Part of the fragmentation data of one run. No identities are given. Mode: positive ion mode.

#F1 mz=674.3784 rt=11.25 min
217.108  1%
251.111  1%
297.096  1%
301.165  1%
389.219  1%
414.204  1%
461.233  4%
462.238  3%
472.359  2%
475.250  4%
476.256  2%
477.270  2%
505.251  1%
505.289  1%
517.262  9%
517.341  1%
518.261  4%
535.268  3%
581.312  1%
586.315  3%
588.334  3%
589.330  1%
604.328  1%
605.329  2%
614.319  2%
632.323  17%
633.329  7%
634.327  3%
646.376  3%
647.379  2%
663.650  1%
670.615  1%
671.328  2%
672.407  1%
672.484  1%
674.371  100%

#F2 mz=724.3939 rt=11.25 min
109.099  5%
141.136  5%
157.118  4%
166.088  4%
196.112  4%
228.191  4%
237.158  4%
258.103  5%
288.108  4%
311.304  5%
343.220  4%
361.211  7%
388.250  6%
409.269  4%
461.229  7%
473.236  9%
474.243  8%
477.330  5%
478.325  7%
517.263  6%
610.350  4%
620.351  4%
636.334  100%
637.334  42%
638.345  16%
639.348  5%
640.353  4%
664.330  31%
665.329  12%
666.334  6%
720.550  5%
721.464  6%
721.570  6%
722.469  6%
722.585  9%
724.385  56%

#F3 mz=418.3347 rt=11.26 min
126.059  5%
137.130  10%
139.006  7%
197.132  7%
249.147  17%
292.330  7%
319.294  7%
376.282  7%
397.343  7%
400.371  6%
415.353  15%
416.366  11%
418.330  100%

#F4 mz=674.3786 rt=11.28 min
139.086  2%
251.155  2%
253.166  2%
268.106  2%
361.114  2%
381.201  2%
433.201  2%
458.236  2%
461.231  8%
462.237  6%
473.236  3%
474.238  3%
475.245  8%
476.249  3%
477.260  3%
489.265  2%
490.262  2%
501.262  2%
517.259  11%
518.262  5%
535.271  5%
550.268  3%
588.331  3%
589.333  4%
604.334  3%
605.325  3%
617.406  2%
632.322  28%
633.325  12%
634.328  4%
646.374  4%
647.369  5%
671.313  2%
671.497  2%
672.461  2%
674.371  100%

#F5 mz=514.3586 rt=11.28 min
147.117  50%
154.052  53%
167.102  50%
172.077  100%
199.160  48%
246.082  50%
416.356  53%
418.330  32%
444.282  52%
468.399  53%
498.472  34%
512.379  77%
512.494  44%

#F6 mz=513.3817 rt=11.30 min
111.115  6%
138.094  4%
146.112  4%
195.100  5%
376.293  4%
413.264  5%
477.469  4%
486.721  6%
510.338  4%
510.379  4%
510.482  5%
511.300  6%
511.372  7%
513.376  100%

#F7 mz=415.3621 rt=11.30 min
71.067  20%
107.088  13%
121.065  18%
121.103  13%
133.102  31%
163.110  22%
217.167  19%
229.163  20%
249.141  33%
253.089  18%
256.213  15%
257.187  16%
298.081  18%
301.150  13%
318.210  22%
359.134  14%
376.281  13%
379.336  14%
395.357  29%
397.345  34%
413.268  88%
413.345  24%
415.359  100%

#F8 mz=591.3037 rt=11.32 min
127.089  6%
139.049  6%
192.103  6%
221.085  9%
267.185  6%
274.200  6%
345.290  6%
421.238  8%
433.210  11%
435.217  6%
446.209  7%
447.217  6%
460.218  7%
461.193  10%
477.210  7%
477.259  6%
492.211  7%
493.256  9%
503.262  6%
505.395  6%
521.255  32%
522.253  18%
523.263  7%
533.254  10%
534.268  9%
548.245  8%
549.246  80%
550.255  30%
551.261  6%
563.296  8%
565.303  6%
575.295  7%
588.393  11%
589.398  9%
589.439  13%
591.297  100%

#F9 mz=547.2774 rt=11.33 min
145.102  28%
227.099  32%
230.066  33%
275.213  43%
294.316  31%
308.310  31%
319.152  35%
413.266  35%
420.232  34%
434.241  42%
459.205  29%
459.250  33%
461.195  49%
473.196  82%
475.213  58%
476.219  54%
476.255  100%
477.222  43%
487.248  40%
487.305  31%
488.217  39%
488.244  69%
489.256  42%
490.234  35%
492.248  34%
504.244  67%
505.260  42%
515.245  71%
516.250  36%
517.251  43%
518.216  30%
532.238  31%
544.394  39%
545.379  42%
545.410  58%
545.772  31%

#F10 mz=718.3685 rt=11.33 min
135.044  5%
142.055  3%
184.095  6%
195.027  5%
282.130  3%
329.223  5%
335.257  7%
361.229  3%
392.234  5%
393.309  4%
414.200  5%
422.245  3%
457.150  6%
462.240  5%
473.232  6%
474.349  6%
506.224  3%
507.282  5%
517.260  6%
533.255  5%
534.260  38%
535.271  100%
536.271  50%
537.276  11%
550.302  3%
573.288  3%
633.309  7%
675.447  3%
714.558  8%
715.398  4%
715.472  8%
715.515  7%
716.343  9%
716.449  8%
716.503  4%
718.363  99%

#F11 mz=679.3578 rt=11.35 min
293.133  2%
405.130  3%
407.233  3%
408.232  3%
476.213  4%
477.223  6%
479.235  2%
486.234  5%
504.256  4%
505.255  2%
515.245  4%
518.254  3%
522.220  3%
523.231  3%
523.265  4%
531.239  19%
532.248  6%
533.249  4%
534.254  3%
535.241  5%
549.247  19%
550.256  52%
551.264  27%
552.263  6%
553.262  3%
559.233  9%
560.237  3%
564.257  2%
594.237  5%
617.402  3%
619.290  15%
620.294  6%
621.302  3%
676.368  4%
677.433  4%
679.349  100%

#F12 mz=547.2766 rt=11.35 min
119.090  7%
213.987  3%
231.118  4%
273.213  3%
420.228  4%
445.241  4%
447.178  8%
459.232  3%
459.274  3%
461.198  8%
461.235  3%
462.199  4%
471.365  3%
473.199  6%
474.241  3%
475.210  4%
476.224  14%
477.226  3%
487.214  5%
487.250  10%
488.226  7%
491.245  4%
503.198  4%
504.255  7%
505.259  5%
506.253  3%
515.241  4%
516.256  5%
517.256  8%
519.267  9%
520.283  4%
533.273  3%
544.434  3%
545.387  4%
545.451  3%
547.271  100%

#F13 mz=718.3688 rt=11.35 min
142.048  7%
145.102  4%
175.150  3%
184.068  7%
212.045  5%
236.133  4%
252.276  4%
279.196  4%
325.173  4%
325.269  7%
327.157  4%
329.131  6%
347.108  4%
396.238  4%
435.243  4%
461.229  6%
462.238  5%
474.368  4%
475.212  4%
515.243  6%
534.145  3%
534.267  23%
535.271  94%
536.274  49%
548.251  4%
550.256  5%
636.433  5%
687.476  4%
699.248  4%
701.521  4%
714.459  5%
715.373  5%
715.497  6%
716.338  4%
716.505  4%
718.360  100%

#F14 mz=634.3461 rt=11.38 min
135.120  7%
228.137  4%
249.156  4%
269.149  4%
335.198  4%
421.231  7%
433.246  4%
447.250  4%
450.260  4%
465.330  9%
473.195  4%
475.261  11%
477.267  6%
488.211  5%
501.222  6%
502.242  4%
503.244  49%
504.249  23%
505.222  5%
544.346  5%
547.244  5%
547.363  4%
548.330  5%
562.353  17%
563.367  6%
577.454  13%
588.333  13%
589.340  7%
590.348  10%
591.360  10%
606.347  16%
607.347  14%
607.793  4%
631.344  4%
631.444  7%
634.340  100%

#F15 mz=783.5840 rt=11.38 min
171.001  2%
279.157  3%
301.142  16%
302.141  3%
391.284  70%
392.288  19%
392.360  3%
393.300  60%
394.302  12%
395.309  3%
413.268  100%
414.271  36%
415.273  8%
780.521  2%
781.533  2%

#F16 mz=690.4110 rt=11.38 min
133.097  8%
145.102  9%
157.024  8%
159.127  12%
171.087  9%
202.169  7%
207.145  6%
223.120  8%
247.135  6%
250.143  6%
275.137  9%
331.142  7%
369.319  10%
411.130  6%
473.244  7%
515.241  11%
531.264  7%
551.225  6%
568.229  12%
574.346  7%
602.352  100%
603.359  40%
604.353  34%
605.370  10%
630.342  25%
631.355  20%
647.321  6%
669.258  11%
670.257  10%
686.444  7%
687.465  14%
687.507  13%
687.658  6%
688.484  19%
688.544  11%
690.404  55%

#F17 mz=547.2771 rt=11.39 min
204.179  3%
433.204  6%
434.248  5%
435.256  14%
445.206  3%
447.217  18%
448.223  6%
460.226  3%
461.233  7%
462.230  4%
473.197  4%
474.238  6%
475.246  3%
476.223  4%
477.227  2%
477.268  2%
487.209  2%
487.247  2%
488.224  5%
492.255  2%
504.251  6%
505.257  2%
506.443  2%
507.262  2%
516.259  2%
517.258  4%
518.264  3%
519.277  6%
520.249  6%
521.293  19%
521.374  2%
522.290  9%
529.475  2%
533.247  2%
545.420  2%
547.272  100%

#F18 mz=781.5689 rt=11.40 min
189.017  3%
279.157  4%
301.142  12%
391.283  76%
392.285  24%
393.297  11%
413.268  100%
414.271  24%
415.272  5%
777.576  3%

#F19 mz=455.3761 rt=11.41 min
116.077  5%
125.058  7%
125.132  4%
136.110  8%
145.097  6%
171.069  8%
174.092  5%
189.016  7%
210.112  6%
241.215  7%
253.193  4%
271.208  7%
277.246  5%
301.143  6%
413.267  100%
413.343  20%
414.267  34%
414.344  16%
415.280  9%
416.285  4%
453.358  4%

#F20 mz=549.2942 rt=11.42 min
405.210  1%
406.215  1%
420.230  1%
433.204  6%
434.211  2%
434.245  3%
435.255  15%
436.257  5%
447.218  10%
448.221  4%
449.227  1%
449.267  1%
461.233  4%
462.240  2%
473.193  1%
474.238  1%
476.217  1%
489.266  1%
491.241  1%
504.249  1%
505.224  1%
506.268  1%
517.259  2%
518.263  1%
519.271  1%
520.248  5%
521.292  21%
522.295  7%
523.297  2%
534.263  1%
547.270  5%
549.288  100%

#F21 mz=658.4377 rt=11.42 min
126.056  3%
145.062  3%
199.142  6%
200.142  3%
201.129  5%
219.135  3%
228.140  9%
229.120  3%
246.148  18%
247.148  3%
248.139  3%
274.143  11%
275.149  4%
292.153  12%
293.163  7%
310.161  4%
311.169  3%
314.138  7%
317.168  4%
331.200  3%
374.158  3%
381.275  3%
426.260  4%
434.173  3%
486.282  12%
487.285  4%
538.383  5%
539.394  3%
546.304  7%
547.310  3%
598.404  9%
599.410  5%
600.415  3%
655.464  3%
656.454  4%
658.429  100%

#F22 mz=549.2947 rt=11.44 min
202.121  1%
248.129  1%
266.139  1%
405.206  1%
406.214  1%
420.231  1%
433.203  3%
434.207  1%
434.246  3%
435.255  8%
436.255  2%
447.218  7%
448.220  2%
448.257  1%
461.234  2%
462.240  2%
489.264  1%
506.266  1%
517.260  2%
518.261  1%
520.247  3%
521.292  14%
522.296  5%
523.298  1%
534.264  1%
547.272  1%
549.288  100%

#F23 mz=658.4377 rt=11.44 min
150.127  2%
173.057  1%
200.143  2%
201.132  3%
202.132  1%
219.138  2%
220.150  1%
228.139  9%
229.120  2%
230.151  2%
246.149  14%
247.142  2%
256.134  4%
268.131  1%
270.150  1%
274.144  12%
275.144  3%
292.153  14%
293.161  2%
310.167  3%
314.137  4%
374.156  3%
382.270  1%
426.257  6%
427.267  2%
486.282  12%
487.285  3%
538.386  4%
539.383  3%
546.307  3%
547.309  3%
598.406  10%
599.412  4%
655.454  2%
656.466  2%
658.431  100%

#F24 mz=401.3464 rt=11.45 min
105.071  16%
109.099  5%
119.082  7%
123.083  5%
137.133  5%
148.088  6%
149.096  9%
157.100  8%
161.099  7%
163.111  8%
163.145  9%
171.115  6%
173.132  10%
175.111  11%
185.129  6%
201.161  10%
211.147  5%
213.176  9%
221.155  6%
227.181  9%
231.165  10%
233.154  10%
239.186  7%
243.177  7%
253.198  8%
257.215  6%
305.307  6%
327.265  7%
329.280  12%
338.351  7%
339.356  6%
381.349  6%
383.332  46%
384.337  21%
385.332  7%
401.341  100%

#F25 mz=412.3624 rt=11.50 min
105.069  17%
106.072  5%
110.061  6%
123.112  6%
124.074  10%
135.868  6%
147.117  6%
159.120  7%
173.089  5%
188.141  5%
252.892  5%
255.217  4%
267.211  8%
292.288  4%
308.289  6%
309.291  5%
320.293  15%
320.347  6%
321.298  4%
334.304  7%
384.360  6%
391.351  4%
392.361  4%
394.343  6%
395.284  9%
395.369  8%
396.376  4%
397.246  5%
412.357  100%

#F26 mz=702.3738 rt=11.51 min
360.319  3%
361.325  4%
447.217  3%
461.235  14%
462.238  6%
507.272  2%
532.247  3%
533.256  14%
534.264  100%
535.270  81%
536.274  22%
537.276  6%
700.351  6%
702.366  41%

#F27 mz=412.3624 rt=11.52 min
105.070  19%
121.113  5%
124.076  7%
173.129  5%
188.145  6%
271.197  9%
292.305  5%
301.139  5%
308.292  22%
312.318  11%
320.302  8%
382.194  6%
384.366  8%
385.370  6%
395.342  8%
395.383  7%
410.478  7%
412.359  100%

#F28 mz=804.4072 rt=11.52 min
134.097  4%
148.112  6%
149.095  9%
166.122  5%
167.106  10%
176.107  25%
194.119  22%
195.126  11%
204.103  13%
212.126  8%
222.113  100%
223.115  17%
240.124  27%
241.127  6%
334.236  24%
335.241  7%
352.248  24%
353.254  9%
464.373  58%
465.376  16%
466.383  13%
467.257  4%
470.359  5%
475.218  5%
476.216  4%
504.240  4%
522.233  6%
548.238  14%
549.248  12%
550.253  8%
551.259  5%
593.240  18%
594.240  8%
636.293  25%
637.302  20%
802.506  5%

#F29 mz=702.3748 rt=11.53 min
447.218  4%
461.235  15%
462.238  6%
517.260  3%
533.253  9%
534.264  100%
535.270  78%
536.273  30%
537.276  6%
700.350  4%
702.367  59%

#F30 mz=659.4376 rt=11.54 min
181.131  7%
212.128  7%
220.137  12%
228.136  12%
230.153  7%
274.146  15%
275.107  8%
279.093  9%
285.087  35%
289.082  12%
292.157  7%
295.142  7%
303.099  10%
304.091  8%
310.168  7%
313.080  23%
314.083  7%
321.105  17%
324.323  11%
331.094  26%
333.213  7%
339.118  22%
363.119  13%
381.131  100%
382.130  27%
463.312  8%
486.283  7%
487.284  7%
503.244  7%
598.407  13%
641.509  7%
656.484  11%
657.343  10%
657.432  11%
657.483  21%
659.430  44%

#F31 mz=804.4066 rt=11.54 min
148.109  10%
149.100  7%
165.089  6%
165.125  5%
166.122  6%
167.107  11%
176.107  13%
177.108  5%
194.118  23%
195.124  4%
196.120  7%
204.099  7%
222.113  100%
223.115  18%
240.122  17%
241.124  6%
270.070  4%
334.236  14%
335.242  8%
341.255  6%
342.112  4%
352.247  15%
464.374  35%
465.380  16%
531.249  5%
535.272  9%
548.242  12%
549.254  19%
593.237  11%
594.242  5%
636.290  11%
637.312  10%
801.486  11%
801.572  8%
802.510  8%
804.406  13%

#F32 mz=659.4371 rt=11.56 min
97.100  5%
145.098  3%
257.092  7%
261.087  4%
267.075  7%
271.198  3%
275.142  5%
285.087  13%
289.082  13%
296.071  4%
303.097  7%
313.083  25%
314.087  6%
314.137  6%
321.107  14%
322.117  4%
331.092  23%
332.093  6%
333.101  5%
334.130  4%
339.116  10%
363.117  11%
366.306  4%
381.129  100%
382.133  19%
383.132  9%
436.324  3%
443.329  4%
487.305  4%
530.378  4%
600.445  4%
656.487  4%
657.340  5%
657.454  8%
657.498  9%
659.433  23%

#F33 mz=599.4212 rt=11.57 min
52.018  16%
98.060  12%
105.069  18%
122.101  17%
151.094  18%
173.131  14%
173.153  16%
182.114  12%
213.122  11%
214.153  16%
218.161  18%
219.072  12%
311.286  17%
317.218  20%
323.165  16%
333.220  11%
582.424  28%
583.453  16%
596.329  25%
596.381  18%
596.436  21%
596.603  12%
597.311  35%
597.401  30%
597.467  26%
599.415  100%

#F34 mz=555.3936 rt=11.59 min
105.071  23%
167.065  27%
180.099  18%
182.087  26%
233.092  26%
233.151  17%
237.111  29%
241.140  22%
245.134  23%
254.293  21%
297.119  16%
301.209  15%
349.338  14%
371.203  15%
375.171  21%
426.209  22%
479.255  17%
511.287  21%
512.370  21%
552.301  24%
552.350  16%
552.416  47%
552.463  15%
553.281  100%
553.401  24%

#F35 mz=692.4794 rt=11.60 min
114.086  8%
137.069  8%
139.087  10%
191.183  12%
228.089  19%
231.150  8%
238.149  9%
275.278  8%
284.146  19%
295.032  8%
308.002  8%
340.227  9%
367.135  13%
381.338  10%
407.231  11%
408.205  9%
414.170  10%
450.281  11%
470.350  8%
535.273  19%
536.271  13%
576.368  9%
602.350  8%
603.341  8%
610.459  10%
632.439  19%
674.463  8%
676.521  10%
689.372  21%
689.509  21%
690.225  11%
690.312  8%
690.383  22%
690.489  19%
690.508  21%
692.471  100%

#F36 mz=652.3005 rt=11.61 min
121.101  4%
139.083  2%
143.086  3%
147.117  2%
173.133  2%
255.244  2%
281.179  2%
311.166  3%
312.324  8%
313.324  3%
317.135  2%
334.200  3%
338.339  2%
486.213  3%
487.241  3%
488.250  4%
515.244  100%
516.247  38%
517.249  7%
535.263  3%
550.261  2%
551.260  2%
604.296  2%
634.283  4%
635.270  2%
648.423  2%
649.445  5%
650.313  3%
650.451  4%
650.504  3%
652.293  46%

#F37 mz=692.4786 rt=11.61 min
139.083  13%
163.067  8%
184.108  8%
189.140  8%
199.173  7%
200.098  9%
228.090  9%
256.153  9%
284.152  15%
331.102  8%
381.312  7%
390.254  7%
391.269  9%
403.243  8%
408.195  9%
470.734  7%
478.275  10%
521.319  9%
536.261  10%
580.335  9%
602.357  8%
603.341  7%
604.339  9%
632.448  14%
633.451  10%
661.427  7%
671.522  7%
683.380  11%
689.370  25%
689.511  21%
689.598  8%
690.403  15%
690.460  11%
690.506  17%
690.546  15%
692.472  100%

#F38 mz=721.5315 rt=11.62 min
82.992  8%
115.042  8%
147.118  7%
149.096  7%
232.136  8%
243.112  8%
250.164  7%
307.183  8%
333.169  7%
333.202  10%
349.224  7%
377.208  8%
381.332  9%
383.333  6%
464.220  7%
516.236  6%
516.383  5%
519.703  7%
549.248  8%
607.313  6%
632.451  6%
660.333  8%
685.489  5%
703.513  11%
704.514  9%
705.474  5%
717.444  8%
717.515  9%
718.282  6%
718.443  9%
718.549  15%
719.347  15%
719.406  6%
719.472  17%
719.548  23%
721.521  100%

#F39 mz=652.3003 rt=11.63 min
486.200  3%
487.254  4%
515.245  100%
516.248  38%
517.249  11%
634.282  3%
650.477  3%
652.291  47%

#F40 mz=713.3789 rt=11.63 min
111.121  2%
131.089  2%
181.130  2%
191.844  2%
231.138  2%
363.704  2%
404.946  2%
423.741  2%
429.336  2%
436.170  2%
447.215  2%
449.228  1%
463.230  2%
475.208  2%
501.459  2%
506.228  1%
507.275  3%
508.288  2%
534.259  2%
535.270  28%
536.270  16%
537.265  2%
548.236  10%
549.246  3%
564.292  2%
655.528  2%
685.377  3%
686.385  3%
694.299  3%
696.309  2%
709.641  2%
710.515  2%
711.349  3%
711.479  2%
711.523  2%
713.370  100%

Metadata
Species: Cyanobacteria
Instrument: maXis
Preparation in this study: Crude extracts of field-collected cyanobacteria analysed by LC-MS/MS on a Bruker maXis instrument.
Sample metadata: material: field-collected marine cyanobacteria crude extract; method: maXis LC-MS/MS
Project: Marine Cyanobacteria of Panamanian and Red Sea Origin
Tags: cyanobacteria
